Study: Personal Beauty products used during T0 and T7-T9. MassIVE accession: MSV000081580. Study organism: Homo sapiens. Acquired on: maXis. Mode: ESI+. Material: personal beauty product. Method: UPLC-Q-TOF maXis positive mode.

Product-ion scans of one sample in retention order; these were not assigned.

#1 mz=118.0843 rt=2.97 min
101.0325 ... 259, 111.7705 ... 302, 118.0854 ... 999

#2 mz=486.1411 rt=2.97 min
142.9384 ... 129, 147.0326 ... 101, 152.1998 ... 94, 160.9964 ... 98, 179.0389 ... 158, 215.0243 ... 91, 239.0948 ... 96, 257.1352 ... 108, 269.0819 ... 98, 303.1859 ... 108, 319.0448 ... 96, 321.2110 ... 98, 360.0813 ... 91, 364.2087 ... 108, 365.0270 ... 94, 385.1949 ... 137, 385.6984 ... 124, 389.1889 ... 122, 389.7107 ... 100, 390.7278 ... 117, 402.2309 ... 130, 404.6987 ... 101, 405.1828 ... 106, 418.2235 ... 125, 423.1533 ... 112, 427.7130 ... 103, 435.1736 ... 724, 435.6751 ... 405, 436.1739 ... 156, 436.6713 ... 185, 438.6610 ... 103, 445.1470 ... 93, 469.2168 ... 94, 483.1331 ... 101, 484.1307 ... 209, 486.1427 ... 999

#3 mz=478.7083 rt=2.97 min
152.0576 ... 67, 155.0977 ... 102, 174.0728 ... 91, 193.7965 ... 72, 218.0902 ... 78, 275.1553 ... 70, 283.2538 ... 73, 348.0736 ... 70, 349.0795 ... 70, 362.7268 ... 74, 370.1819 ... 71, 370.7339 ... 70, 371.2334 ... 130, 373.7119 ... 76, 379.2454 ... 121, 379.7488 ... 71, 380.2828 ... 77, 381.6911 ... 128, 381.7245 ... 475, 381.7885 ... 79, 382.2316 ... 260, 382.6941 ... 71, 382.7262 ... 70, 384.1032 ... 74, 384.2031 ... 999, 384.3137 ... 78, 384.7090 ... 237, 393.0340 ... 68, 421.6823 ... 71, 422.6828 ... 79, 423.7014 ... 70, 428.2479 ... 68, 429.6839 ... 101, 432.1674 ... 291, 432.6659 ... 113, 435.6724 ... 68

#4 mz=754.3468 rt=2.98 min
120.0415 ... 395, 177.1049 ... 250, 308.8685 ... 416, 308.8965 ... 284, 343.0219 ... 437, 343.1103 ... 368, 389.0556 ... 416, 397.8690 ... 312, 401.0197 ... 381, 403.6755 ... 305, 448.1258 ... 319, 480.0356 ... 409, 481.0597 ... 326, 483.6532 ... 409, 495.1006 ... 264, 496.7431 ... 347, 507.1698 ... 381, 511.2881 ... 513, 527.1561 ... 278, 529.0704 ... 416, 539.1505 ... 312, 546.8312 ... 416, 595.5830 ... 340, 606.2360 ... 284, 609.0259 ... 312, 613.3247 ... 444, 617.2994 ... 347, 657.3629 ... 999, 658.3386 ... 354, 658.3792 ... 506, 659.0376 ... 333, 676.1989 ... 361, 679.5271 ... 409, 711.9576 ... 319, 737.2906 ... 458, 745.0409 ... 257

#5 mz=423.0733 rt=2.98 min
105.0338 ... 169, 131.0017 ... 310, 133.0874 ... 246, 136.9264 ... 266, 157.9630 ... 189, 160.9895 ... 495, 161.0159 ... 197, 161.9937 ... 222, 171.1397 ... 161, 179.0002 ... 467, 197.0098 ... 790, 215.0211 ... 483, 215.1555 ... 161, 217.0258 ... 181, 220.0293 ... 218, 259.0195 ... 234, 261.1323 ... 218, 271.1272 ... 161, 276.1885 ... 210, 283.0311 ... 181, 288.9230 ... 234, 301.0367 ... 298, 302.0343 ... 262, 312.0210 ... 177, 319.0486 ... 999, 320.0494 ... 185, 321.1611 ... 181, 322.0774 ... 250, 337.0559 ... 189, 363.1434 ... 222, 379.1826 ... 157, 380.8956 ... 161, 381.2021 ... 153, 399.0158 ... 185, 399.1310 ... 270, 406.2198 ... 210

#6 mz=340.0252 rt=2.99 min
77.0368 ... 157, 105.0325 ... 999, 142.1229 ... 144, 160.9895 ... 359, 177.9632 ... 155, 179.0018 ... 607, 189.0438 ... 141, 195.9473 ... 146, 197.0143 ... 715, 200.9828 ... 144, 202.0101 ... 163, 215.0213 ... 328, 235.0879 ... 135, 235.9993 ... 141, 237.0029 ... 141, 238.0417 ... 179, 238.0661 ... 160, 241.0662 ... 174, 242.0055 ... 127, 256.0462 ... 281, 272.1135 ... 141, 272.9963 ... 149, 289.7684 ... 199, 297.9918 ... 144, 301.0349 ... 171, 303.1375 ... 130, 315.0131 ... 132, 315.9982 ... 149, 317.0093 ... 530, 318.0165 ... 268, 318.2109 ... 149, 319.0461 ... 635, 320.0487 ... 306, 334.1404 ... 127, 335.0207 ... 135, 337.0593 ... 141

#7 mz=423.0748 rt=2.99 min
75.8738 ... 206, 82.8736 ... 348, 105.0319 ... 185, 160.9898 ... 844, 161.9937 ... 458, 179.0023 ... 986, 180.0058 ... 294, 181.9984 ... 210, 197.0121 ... 495, 198.0151 ... 235, 214.9864 ... 256, 215.0251 ... 936, 216.0341 ... 260, 275.1488 ... 243, 283.0225 ... 218, 284.0239 ... 201, 301.0386 ... 437, 317.1762 ... 264, 318.7182 ... 189, 319.0509 ... 999, 320.0509 ... 504, 320.1217 ... 227, 321.0578 ... 201, 323.0200 ... 252, 324.2216 ... 201, 337.0612 ... 256, 339.0423 ... 323, 342.0653 ... 315, 377.6860 ... 269, 379.1633 ... 189, 381.7264 ... 256, 384.1936 ... 227, 397.0407 ... 227, 399.0059 ... 189, 399.9576 ... 197, 405.1695 ... 201

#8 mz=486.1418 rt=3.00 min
89.0624 ... 217, 105.0310 ... 210, 155.0978 ... 235, 179.0033 ... 266, 183.0217 ... 210, 193.0666 ... 193, 197.0118 ... 189, 198.0093 ... 221, 225.0501 ... 214, 251.0888 ... 193, 269.0298 ... 203, 305.0558 ... 561, 319.0484 ... 214, 319.1158 ... 224, 320.0586 ... 238, 321.2075 ... 200, 343.9873 ... 193, 357.2313 ... 193, 384.2163 ... 207, 387.2227 ... 210, 388.7381 ... 221, 392.1872 ... 210, 419.0168 ... 193, 423.0822 ... 189, 428.1654 ... 207, 431.1613 ... 231, 435.1748 ... 999, 435.2272 ... 221, 435.6739 ... 484, 435.7589 ... 231, 436.6793 ... 301, 439.2609 ... 193, 454.1683 ... 231, 461.3425 ... 228, 483.1285 ... 193, 486.1398 ... 806

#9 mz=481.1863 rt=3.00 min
144.0778 ... 97, 166.0902 ... 217, 189.0438 ... 103, 215.0254 ... 94, 249.1144 ... 109, 270.9407 ... 126, 275.1549 ... 188, 276.1489 ... 119, 277.0879 ... 143, 280.9599 ... 96, 309.1027 ... 100, 346.1144 ... 92, 373.2260 ... 227, 373.7118 ... 123, 381.7234 ... 356, 381.7808 ... 99, 382.2281 ... 342, 383.2232 ... 96, 384.2038 ... 999, 384.7054 ... 837, 385.2018 ... 349, 403.1964 ... 108, 419.2487 ... 114, 421.1437 ... 94, 422.6917 ... 196, 423.1860 ... 99, 425.1872 ... 111, 429.6806 ... 96, 432.1682 ... 515, 432.6610 ... 202, 435.1713 ... 444, 435.6781 ... 168, 436.1865 ... 163, 442.1563 ... 97, 461.3352 ... 199, 478.9517 ... 96

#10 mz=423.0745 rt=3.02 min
133.0897 ... 151, 135.1017 ... 114, 136.0786 ... 159, 140.0708 ... 151, 147.9815 ... 117, 160.9911 ... 603, 167.0038 ... 166, 179.0024 ... 557, 179.0282 ... 127, 182.9974 ... 133, 197.0171 ... 263, 199.1298 ... 166, 215.0233 ... 270, 216.0191 ... 164, 227.1875 ... 120, 233.0318 ... 130, 241.0415 ... 198, 244.8995 ... 117, 245.1484 ... 135, 250.9407 ... 127, 257.1352 ... 117, 258.9747 ... 169, 283.0309 ... 278, 301.0381 ... 226, 305.0615 ... 114, 318.6649 ... 166, 319.0512 ... 999, 320.0576 ... 304, 321.0649 ... 166, 331.2105 ... 112, 337.0600 ... 120, 380.1548 ... 122, 383.1765 ... 177, 384.2123 ... 114, 385.1988 ... 154, 405.1707 ... 127

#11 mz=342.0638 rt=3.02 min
105.0320 ... 546, 123.0419 ... 187, 159.0092 ... 240, 160.9894 ... 999, 164.0752 ... 202, 175.9691 ... 198, 179.0037 ... 464, 183.9803 ... 161, 184.0882 ... 180, 197.0140 ... 240, 198.0181 ... 202, 215.0219 ... 599, 216.0341 ... 217, 220.0322 ... 146, 237.0243 ... 161, 238.0323 ... 213, 239.0456 ... 180, 246.1205 ... 221, 252.9318 ... 258, 256.0466 ... 165, 256.0684 ... 198, 257.1416 ... 153, 273.1375 ... 288, 274.0780 ... 243, 275.1487 ... 195, 283.0263 ... 165, 295.0969 ... 228, 296.0799 ... 191, 301.0434 ... 157, 301.1608 ... 198, 313.0929 ... 284, 318.0102 ... 153, 319.0490 ... 876, 319.2117 ... 180, 321.0471 ... 240, 323.0199 ... 157

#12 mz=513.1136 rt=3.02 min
89.0605 ... 164, 105.0324 ... 999, 133.0838 ... 138, 142.0305 ... 142, 155.0977 ... 197, 162.0013 ... 180, 165.0110 ... 152, 183.0297 ... 126, 193.0776 ... 135, 232.0798 ... 121, 236.0001 ... 150, 270.0415 ... 159, 276.0662 ... 130, 287.0472 ... 316, 287.0745 ... 150, 287.0855 ... 237, 288.0567 ... 157, 303.1855 ... 145, 305.0582 ... 415, 306.0623 ... 126, 331.0658 ... 133, 361.7279 ... 123, 383.1842 ... 169, 391.0773 ... 771, 398.8768 ... 130, 409.0905 ... 330, 410.1600 ... 135, 412.2119 ... 119, 415.2082 ... 140, 417.7357 ... 142, 422.2050 ... 135, 423.1893 ... 197, 444.7040 ... 133, 463.1816 ... 130, 465.1716 ... 147, 469.2140 ... 142

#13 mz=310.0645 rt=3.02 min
85.1055 ... 221, 100.0835 ... 183, 121.0980 ... 225, 121.1133 ... 128, 122.0340 ... 179, 124.0052 ... 157, 130.9767 ... 187, 153.1234 ... 230, 165.0060 ... 179, 168.0150 ... 289, 174.1594 ... 170, 180.0218 ... 196, 181.0590 ... 280, 182.0573 ... 191, 183.0257 ... 293, 184.1736 ... 238, 194.0900 ... 191, 201.0279 ... 183, 224.0491 ... 174, 225.0454 ... 417, 226.0502 ... 145, 239.9716 ... 272, 266.2068 ... 200, 269.0375 ... 217, 275.1475 ... 289, 287.0512 ... 298, 287.0944 ... 242, 287.1920 ... 238, 295.2356 ... 115, 302.8398 ... 136, 303.9826 ... 238, 305.0601 ... 999, 306.0644 ... 196, 307.0265 ... 136, 308.2120 ... 251, 310.0681 ... 128

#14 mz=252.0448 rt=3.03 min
89.0905 ... 157, 99.1133 ... 180, 105.0319 ... 74, 117.9941 ... 78, 167.0244 ... 98, 175.1025 ... 270, 183.0243 ... 235, 191.0086 ... 204, 192.9395 ... 161, 193.0097 ... 345, 195.0939 ... 208, 195.9417 ... 172, 198.9278 ... 313, 206.0422 ... 176, 211.0169 ... 658, 211.9780 ... 274, 213.2148 ... 43, 223.0771 ... 192, 224.0550 ... 133, 228.8115 ... 157, 229.0291 ... 999, 229.9888 ... 114, 230.0289 ... 341, 233.8914 ... 67, 234.0342 ... 866, 249.1018 ... 74, 252.0448 ... 952

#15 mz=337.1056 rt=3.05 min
105.0298 ... 366, 117.9552 ... 202, 123.1124 ... 327, 139.0773 ... 405, 151.0908 ... 398, 168.0434 ... 222, 176.9832 ... 346, 183.2126 ... 503, 205.1585 ... 235, 216.0194 ... 366, 227.2024 ... 202, 236.0275 ... 229, 238.0630 ... 340, 239.0332 ... 222, 243.0425 ... 215, 253.0677 ... 255, 256.0493 ... 248, 257.1183 ... 392, 262.8505 ... 255, 267.9384 ... 359, 271.1042 ... 255, 273.1178 ... 294, 275.1487 ... 274, 277.2499 ... 359, 283.0597 ... 235, 290.8929 ... 235, 290.9574 ... 274, 291.0353 ... 366, 291.1221 ... 300, 295.0647 ... 287, 298.1615 ... 287, 309.1340 ... 255, 319.1974 ... 320, 319.2862 ... 248, 335.2384 ... 353, 337.1067 ... 999

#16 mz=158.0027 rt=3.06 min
97.0089 ... 686, 97.9923 ... 111, 106.9949 ... 999, 107.9924 ... 373, 111.0801 ... 293, 112.9633 ... 252, 113.9585 ... 515, 121.0280 ... 383, 125.0001 ... 495, 131.9500 ... 515, 139.0304 ... 666, 139.9202 ... 404, 140.9592 ... 495, 157.9991 ... 898

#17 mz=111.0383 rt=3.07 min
99.0115 ... 969, 100.0099 ... 999, 111.0403 ... 484

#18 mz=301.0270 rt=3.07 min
152.0085 ... 72, 153.0176 ... 73, 176.9858 ... 90, 181.0064 ... 224, 182.0144 ... 65, 189.0492 ... 63, 189.1230 ... 62, 191.0910 ... 88, 199.0271 ... 95, 200.0313 ... 72, 203.0993 ... 81, 213.0455 ... 163, 221.0182 ... 86, 222.0627 ... 81, 231.0657 ... 141, 235.1152 ... 95, 238.0323 ... 84, 239.0394 ... 63, 240.0271 ... 63, 245.0397 ... 63, 257.0392 ... 83, 259.1955 ... 81, 260.0475 ... 79, 260.9973 ... 70, 261.0315 ... 90, 261.0840 ... 80, 261.1644 ... 70, 262.1613 ... 75, 263.0492 ... 79, 273.0324 ... 65, 273.0554 ... 65, 275.0494 ... 181, 276.0486 ... 79, 277.0141 ... 95, 278.0019 ... 76, 301.0277 ... 999

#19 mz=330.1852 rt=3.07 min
105.0331 ... 326, 142.9821 ... 281, 149.0576 ... 856, 150.0613 ... 219, 157.0424 ... 201, 194.9939 ... 178, 203.0965 ... 277, 205.0703 ... 192, 213.1103 ... 205, 233.0985 ... 223, 233.1289 ... 103, 245.1017 ... 334, 251.1076 ... 268, 267.1613 ... 138, 267.9742 ... 205, 269.1308 ... 241, 271.1468 ... 178, 275.6996 ... 120, 277.1176 ... 174, 278.1842 ... 326, 287.0168 ... 174, 287.9607 ... 232, 289.1539 ... 375, 290.1644 ... 165, 298.6785 ... 178, 301.0353 ... 303, 303.0509 ... 232, 304.0484 ... 210, 305.9475 ... 214, 306.0554 ... 147, 307.1701 ... 999, 308.1715 ... 232, 312.1758 ... 210, 312.9801 ... 227, 313.1914 ... 161, 327.7426 ... 165

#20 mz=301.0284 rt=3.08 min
121.0331 ... 141, 139.0397 ... 60, 163.0251 ... 48, 174.0387 ... 47, 187.0345 ... 46, 191.1020 ... 49, 195.0827 ... 71, 199.0174 ... 111, 199.0820 ... 47, 201.0870 ... 81, 205.2211 ... 59, 213.0058 ... 44, 213.0455 ... 49, 217.0433 ... 43, 229.0761 ... 42, 235.0603 ... 57, 236.0214 ... 47, 239.0270 ... 66, 249.0755 ... 59, 254.0327 ... 55, 257.0467 ... 93, 260.1469 ... 55, 260.9973 ... 57, 261.0339 ... 55, 261.1675 ... 52, 263.0474 ... 89, 266.0251 ... 63, 267.0800 ... 53, 271.0158 ... 43, 275.0475 ... 366, 275.1420 ... 45, 276.0521 ... 79, 276.9984 ... 102, 278.9274 ... 48, 289.0175 ... 43, 301.0271 ... 999

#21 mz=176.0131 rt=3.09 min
87.0402 ... 101, 88.9854 ... 93, 106.9916 ... 295, 115.0711 ... 155, 116.9772 ... 251, 116.9985 ... 127, 121.0345 ... 129, 125.0006 ... 241, 128.1706 ... 54, 134.9839 ... 135, 145.0170 ... 93, 148.0274 ... 119, 156.9776 ... 129, 158.0022 ... 999, 158.0904 ... 62, 159.0141 ... 197, 176.0124 ... 564

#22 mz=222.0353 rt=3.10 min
117.0737 ... 301, 121.1002 ... 228, 126.9872 ... 269, 130.9652 ... 173, 137.0194 ... 169, 159.9689 ... 237, 173.0408 ... 164, 175.0367 ... 265, 180.9672 ... 160, 181.0047 ... 310, 183.0269 ... 242, 186.0489 ... 173, 187.0019 ... 260, 198.9474 ... 64, 199.0177 ... 999, 199.0428 ... 105, 201.0363 ... 292, 201.2224 ... 388, 203.1049 ... 246, 219.0218 ... 100, 222.0368 ... 543

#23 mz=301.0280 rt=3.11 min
105.0338 ... 76, 121.0266 ... 93, 171.0304 ... 69, 179.0255 ... 72, 181.0078 ... 143, 183.0161 ... 101, 193.0471 ... 83, 194.9883 ... 73, 195.0383 ... 71, 198.0539 ... 79, 199.0200 ... 123, 213.0471 ... 69, 217.0257 ... 105, 223.1245 ... 77, 227.0257 ... 68, 231.0693 ... 69, 233.0422 ... 80, 236.0336 ... 75, 237.0885 ... 76, 239.0301 ... 69, 241.1710 ... 71, 243.1478 ... 71, 244.1688 ... 133, 245.0376 ... 79, 257.0344 ... 129, 261.0319 ... 154, 263.0498 ... 112, 264.0455 ... 75, 275.0489 ... 230, 275.1474 ... 68, 276.0456 ... 71, 277.0066 ... 109, 279.0867 ... 77, 283.2336 ... 77, 290.0289 ... 84, 301.0288 ... 999

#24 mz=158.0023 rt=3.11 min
97.0049 ... 459, 106.9921 ... 339, 116.0007 ... 357, 116.9726 ... 449, 121.0256 ... 999, 124.9989 ... 394, 140.0684 ... 468, 149.9785 ... 339, 153.8301 ... 559, 158.0027 ... 687

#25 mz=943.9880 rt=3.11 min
254.0680 ... 250, 310.2710 ... 219, 345.9625 ... 121, 422.9485 ... 117, 444.9957 ... 117, 453.2152 ... 164, 473.0266 ... 254, 546.3056 ... 180, 557.0264 ... 172, 605.7070 ... 47, 624.8395 ... 156, 638.2636 ... 86, 664.8989 ... 98, 666.6481 ... 160, 668.0244 ... 160, 704.9196 ... 66, 716.5157 ... 98, 719.0883 ... 144, 728.8610 ... 137, 737.2524 ... 59, 747.3647 ... 133, 762.9507 ... 125, 768.9203 ... 168, 788.6817 ... 98, 794.1121 ... 137, 796.8372 ... 133, 799.9097 ... 211, 828.7105 ... 156, 829.1226 ... 144, 882.4047 ... 137, 893.1794 ... 82, 895.5576 ... 129, 927.2999 ... 160, 931.0267 ... 140, 941.4650 ... 215, 943.9883 ... 999

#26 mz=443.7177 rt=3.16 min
87.0422 ... 286, 89.0606 ... 218, 133.0899 ... 349, 144.0731 ... 233, 177.1118 ... 310, 232.1194 ... 301, 233.0684 ... 301, 236.0705 ... 291, 237.1071 ... 170, 257.1386 ... 247, 283.1737 ... 155, 297.0456 ... 271, 303.0270 ... 228, 320.1361 ... 325, 320.6805 ... 310, 323.1060 ... 330, 331.2289 ... 238, 341.9516 ... 242, 347.9515 ... 189, 348.7121 ... 228, 351.1629 ... 199, 376.2542 ... 242, 384.2243 ... 179, 387.2386 ... 209, 392.7545 ... 369, 393.2511 ... 625, 394.2531 ... 184, 395.2269 ... 495, 396.2372 ... 209, 396.7280 ... 306, 397.2390 ... 189, 403.7447 ... 344, 404.2357 ... 184, 406.2172 ... 999, 406.7212 ... 247, 425.3279 ... 184

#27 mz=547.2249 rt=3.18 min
124.0784 ... 233, 140.9995 ... 240, 166.0921 ... 282, 177.1103 ... 223, 188.1047 ... 202, 233.0683 ... 202, 276.1523 ... 230, 303.1065 ... 216, 309.1937 ... 209, 313.0193 ... 212, 321.1169 ... 223, 387.2541 ... 219, 423.2680 ... 209, 439.2486 ... 400, 447.2315 ... 460, 447.7621 ... 515, 448.2572 ... 386, 448.7664 ... 554, 450.2422 ... 999, 450.7420 ... 724, 451.2500 ... 244, 467.3002 ... 202, 469.7770 ... 317, 470.2899 ... 209, 491.2159 ... 212, 496.2207 ... 205, 498.2032 ... 519, 501.1485 ... 240, 501.2057 ... 779, 501.7037 ... 362, 502.2172 ... 205, 506.1856 ... 247, 506.6912 ... 393, 512.5659 ... 265, 527.0034 ... 244, 538.5001 ... 258

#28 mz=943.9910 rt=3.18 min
154.0967 ... 230, 243.1481 ... 99, 253.2862 ... 33, 395.1693 ... 77, 399.1232 ... 274, 458.8025 ... 33, 475.2826 ... 49, 476.0413 ... 230, 478.7866 ... 198, 554.3043 ... 187, 557.6512 ... 214, 561.5206 ... 274, 577.8248 ... 236, 602.5804 ... 220, 645.1284 ... 247, 684.2619 ... 203, 713.9963 ... 236, 723.2051 ... 71, 774.3386 ... 159, 777.0849 ... 401, 784.4897 ... 263, 804.3193 ... 159, 804.9283 ... 214, 835.0187 ... 236, 852.5797 ... 280, 861.5542 ... 132, 862.3596 ... 71, 863.3115 ... 241, 906.4430 ... 148, 908.1736 ... 99, 914.8659 ... 110, 924.3671 ... 209, 929.7180 ... 77, 943.9963 ... 999

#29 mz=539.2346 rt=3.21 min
102.0650 ... 648, 124.0827 ... 509, 131.0654 ... 321, 133.0830 ... 333, 177.1340 ... 375, 188.1046 ... 381, 189.0383 ... 315, 211.0462 ... 309, 239.1286 ... 363, 281.0381 ... 375, 283.1769 ... 327, 291.1237 ... 315, 294.1197 ... 394, 296.1860 ... 381, 303.0579 ... 351, 313.2021 ... 321, 332.1954 ... 375, 334.1964 ... 315, 383.7371 ... 363, 395.2048 ... 472, 395.4797 ... 339, 450.2754 ... 999, 450.7346 ... 400, 450.7798 ... 648, 458.7299 ... 315, 458.7806 ... 666, 458.8832 ... 345, 459.2876 ... 309, 459.7914 ... 345, 461.2624 ... 327, 461.7639 ... 388, 479.3216 ... 333, 494.2599 ... 388, 507.5008 ... 315, 507.9985 ... 315, 521.5070 ... 339

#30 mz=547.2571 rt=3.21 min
102.0682 ... 965, 133.1015 ... 459, 177.1115 ... 965, 188.0938 ... 324, 189.0465 ... 324, 214.0518 ... 391, 217.0288 ... 466, 248.1113 ... 385, 255.0896 ... 533, 281.0465 ... 331, 303.0683 ... 398, 309.2041 ... 351, 312.1931 ... 358, 329.0000 ... 466, 340.2184 ... 364, 349.1613 ... 364, 379.1555 ... 344, 436.7147 ... 419, 447.7504 ... 358, 450.2367 ... 378, 450.7485 ... 999, 450.7979 ... 338, 458.7805 ... 338, 459.2964 ... 500, 461.2514 ... 560, 467.3037 ... 533, 467.8024 ... 904, 469.7701 ... 419, 470.2839 ... 358, 487.2275 ... 351, 489.7232 ... 317, 498.2014 ... 574, 501.7114 ... 783, 509.1866 ... 405, 527.0012 ... 358, 545.2332 ... 351
